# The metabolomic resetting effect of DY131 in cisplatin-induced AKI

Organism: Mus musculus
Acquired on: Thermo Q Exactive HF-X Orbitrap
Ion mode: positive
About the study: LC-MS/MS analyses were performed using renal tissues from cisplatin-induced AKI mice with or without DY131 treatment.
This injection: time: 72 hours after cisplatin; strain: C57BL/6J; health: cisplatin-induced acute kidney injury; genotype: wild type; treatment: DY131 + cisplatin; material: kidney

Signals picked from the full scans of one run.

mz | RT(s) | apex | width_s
395.1 | 443 | 5.5e4 | 4
155.1 | 443 | 4.7e4 | 33
295.1 | 443 | 3.8e4 | 5
234.1 | 443 | 3.5e4 | 5
238.2 | 443 | 2.5e4 | 11
274.1 | 443 | 2.0e4 | 7
253.1 | 443 | 1.6e4 | 8
582.1 | 444 | 2.5e5 | 4
361.2 | 444 | 1.4e5 | 3
365.2 | 444 | 1.2e5 | 8
530.1 | 444 | 7.2e4 | 12
273.1 | 444 | 2.5e4 | 11
381.1 | 444 | 2.5e4 | 10
275.1 | 445 | 3.4e5 | 4
810.1 | 445 | 1.1e5 | 5
271.1 | 445 | 7.1e4 | 10
369.1 | 445 | 6.7e4 | 6
397.2 | 445 | 3.3e4 | 10
388.2 | 445 | 3.1e4 | 8
584.1 | 446 | 7.7e4 | 4
389.2 | 447 | 2.8e5 | 5
285.1 | 447 | 2.4e5 | 5
500.1 | 447 | 2.1e5 | 8
327.1 | 447 | 6.7e4 | 4
172.1 | 447 | 4.6e4 | 7
518.1 | 447 | 3.4e4 | 5
227.2 | 447 | 3.4e4 | 7
310.2 | 448 | 3.3e5 | 7
360.1 | 448 | 2.0e5 | 4
467.0 | 448 | 9.3e4 | 7
289.2 | 448 | 6.4e4 | 5
260.1 | 448 | 4.1e4 | 13
157.1 | 449 | 2.2e5 | 11
412.1 | 449 | 2.2e5 | 3
264.0 | 449 | 1.8e5 | 5
225.2 | 449 | 1.2e5 | 32
256.3 | 449 | 7.2e4 | 39
915.2 | 449 | 6.3e4 | 4
458.1 | 449 | 6.0e4 | 6
380.1 | 449 | 5.6e4 | 5
485.1 | 449 | 5.0e4 | 4
392.0 | 449 | 5.0e4 | 4
302.2 | 449 | 4.7e4 | 7
198.1 | 449 | 3.4e4 | 12
81.0 | 449 | 3.1e4 | 51
117.1 | 449 | 2.6e4 | 39
221.1 | 449 | 2.5e4 | 13
179.1 | 449 | 1.5e4 | 5
370.1 | 450 | 3.7e5 | 6
468.1 | 450 | 2.8e5 | 6
143.1 | 450 | 2.6e5 | 19
282.1 | 450 | 2.3e5 | 5
695.1 | 450 | 1.7e5 | 5
269.1 | 450 | 1.4e5 | 3
255.1 | 450 | 1.2e5 | 5
717.1 | 450 | 6.7e4 | 6
337.1 | 450 | 5.5e4 | 19
223.1 | 450 | 5.0e4 | 7
203.1 | 450 | 3.2e4 | 7
419.3 | 450 | 2.8e4 | 30
208.2 | 451 | 2.9e5 | 40
346.2 | 451 | 1.4e5 | 5
191.1 | 451 | 8.1e4 | 11
386.0 | 451 | 6.5e4 | 9
140.1 | 451 | 6.0e4 | 7
161.0 | 451 | 5.5e4 | 7
450.1 | 451 | 4.9e4 | 7
317.1 | 451 | 4.7e4 | 7
167.1 | 451 | 3.1e4 | 54
234.1 | 452 | 8.7e4 | 7
178.0 | 452 | 4.8e4 | 4
288.3 | 453 | 2.2e5 | 36
256.3 | 453 | 6.2e4 | 7
228.1 | 453 | 4.2e4 | 29
175.1 | 453 | 3.3e4 | 6
262.1 | 454 | 3.5e5 | 5
126.1 | 454 | 3.0e5 | 5
195.0 | 454 | 2.8e5 | 6
168.1 | 454 | 2.3e5 | 4
587.3 | 454 | 1.7e5 | 5
630.1 | 454 | 1.5e5 | 5
405.0 | 454 | 1.5e5 | 4
98.1 | 454 | 1.3e5 | 5
587.8 | 454 | 1.2e5 | 4
257.0 | 454 | 1.2e5 | 5
427.0 | 454 | 9.1e4 | 8
190.0 | 454 | 8.6e4 | 6
625.1 | 454 | 8.1e4 | 4
214.0 | 454 | 7.5e4 | 5
848.1 | 454 | 5.8e4 | 4
251.0 | 454 | 5.0e4 | 7
422.0 | 454 | 4.8e4 | 4
307.1 | 454 | 2.9e4 | 16
306.1 | 454 | 2.4e4 | 6
353.1 | 455 | 1.4e5 | 6
263.0 | 455 | 1.3e5 | 9
498.1 | 455 | 4.0e4 | 5
318.1 | 455 | 3.8e4 | 14
292.1 | 455 | 3.5e4 | 19
310.1 | 456 | 6.2e4 | 11
105.1 | 456 | 4.3e4 | 37
289.2 | 456 | 4.1e4 | 7
146.1 | 456 | 3.8e4 | 48
115.1 | 456 | 2.6e4 | 12
195.1 | 456 | 2.4e4 | 39
217.0 | 456 | 2.4e4 | 8
364.1 | 457 | 2.8e5 | 8
266.0 | 457 | 8.8e4 | 7
542.1 | 457 | 7.4e4 | 4
382.1 | 457 | 4.9e4 | 5
428.0 | 457 | 4.1e4 | 5
152.1 | 457 | 7.6e4 | 99
409.2 | 457 | 5.1e4 | 8
74.1 | 457 | 3.3e4 | 20
182.1 | 458 | 2.1e5 | 5
359.0 | 458 | 5.1e4 | 5
191.1 | 458 | 3.0e4 | 7
227.2 | 458 | 2.9e4 | 8
200.1 | 459 | 7.9e4 | 7
196.0 | 459 | 4.8e4 | 25
133.1 | 459 | 4.5e4 | 19
842.1 | 459 | 4.2e4 | 10
232.1 | 459 | 4.1e4 | 5
343.1 | 459 | 2.5e4 | 6
419.3 | 459 | 2.3e4 | 8
207.0 | 459 | 1.7e4 | 7
375.1 | 460 | 1.4e5 | 7
233.1 | 460 | 6.1e4 | 6
253.0 | 460 | 5.0e4 | 6
210.2 | 460 | 1.8e4 | 8
97.1 | 461 | 2.5e5 | 64
234.1 | 461 | 1.5e5 | 9
287.1 | 461 | 6.4e4 | 7
163.1 | 461 | 3.8e4 | 14
246.1 | 462 | 2.4e5 | 5
319.1 | 462 | 2.1e5 | 5
284.1 | 462 | 1.3e5 | 5
302.1 | 462 | 1.1e5 | 5
237.2 | 462 | 7.0e4 | 4
256.3 | 462 | 6.3e4 | 9
284.2 | 462 | 5.5e4 | 46
177.1 | 462 | 3.1e4 | 22
308.2 | 462 | 2.7e4 | 24
280.2 | 462 | 2.4e4 | 16
408.2 | 462 | 2.4e4 | 22
568.2 | 462 | 2.1e4 | 7
338.1 | 462 | 1.6e4 | 7
183.1 | 462 | 1.6e4 | 11
82.0 | 462 | 1.3e4 | 7
423.0 | 463 | 2.2e5 | 5
265.0 | 463 | 1.6e5 | 6
420.2 | 463 | 1.4e5 | 5
282.1 | 463 | 9.9e4 | 7
268.1 | 463 | 5.6e4 | 7
472.2 | 463 | 5.1e4 | 6
340.1 | 463 | 4.0e4 | 5
441.1 | 463 | 3.5e4 | 4
230.1 | 463 | 3.5e4 | 5
290.1 | 463 | 2.2e4 | 10
309.2 | 463 | 2.0e4 | 11
486.0 | 464 | 1.3e5 | 5
465.1 | 464 | 1.1e5 | 6
210.0 | 464 | 4.7e4 | 14
229.1 | 464 | 4.1e4 | 6
151.1 | 464 | 2.3e4 | 33
192.0 | 465 | 7.7e4 | 7
300.1 | 465 | 6.3e4 | 6
202.1 | 465 | 6.2e4 | 5
204.1 | 466 | 3.8e5 | 6
186.1 | 466 | 2.3e5 | 6
141.1 | 466 | 1.5e5 | 100
273.1 | 466 | 1.0e5 | 5
326.2 | 466 | 3.0e4 | 12
184.1 | 467 | 3.4e5 | 11
143.1 | 467 | 2.1e5 | 6
584.1 | 467 | 1.1e5 | 6
322.0 | 467 | 1.1e5 | 4
337.1 | 467 | 6.7e4 | 16
324.2 | 467 | 4.8e4 | 6
212.2 | 467 | 4.5e4 | 17
172.1 | 467 | 4.0e4 | 41
915.1 | 467 | 3.4e4 | 4
314.1 | 467 | 2.9e4 | 7
243.1 | 467 | 2.6e4 | 25
286.1 | 467 | 1.8e4 | 6
697.1 | 468 | 3.6e5 | 4
371.0 | 468 | 2.8e5 | 7
719.1 | 468 | 8.8e4 | 3
380.1 | 468 | 6.3e4 | 4
387.0 | 468 | 5.6e4 | 6
140.1 | 468 | 5.4e4 | 8
661.1 | 468 | 3.8e4 | 4
228.2 | 468 | 3.5e4 | 11
396.1 | 468 | 3.4e4 | 3
227.2 | 468 | 2.7e4 | 7
299.2 | 468 | 2.5e4 | 13
312.1 | 468 | 2.0e4 | 9
447.1 | 469 | 2.1e5 | 4
324.1 | 469 | 1.8e5 | 5
289.2 | 469 | 4.1e4 | 20
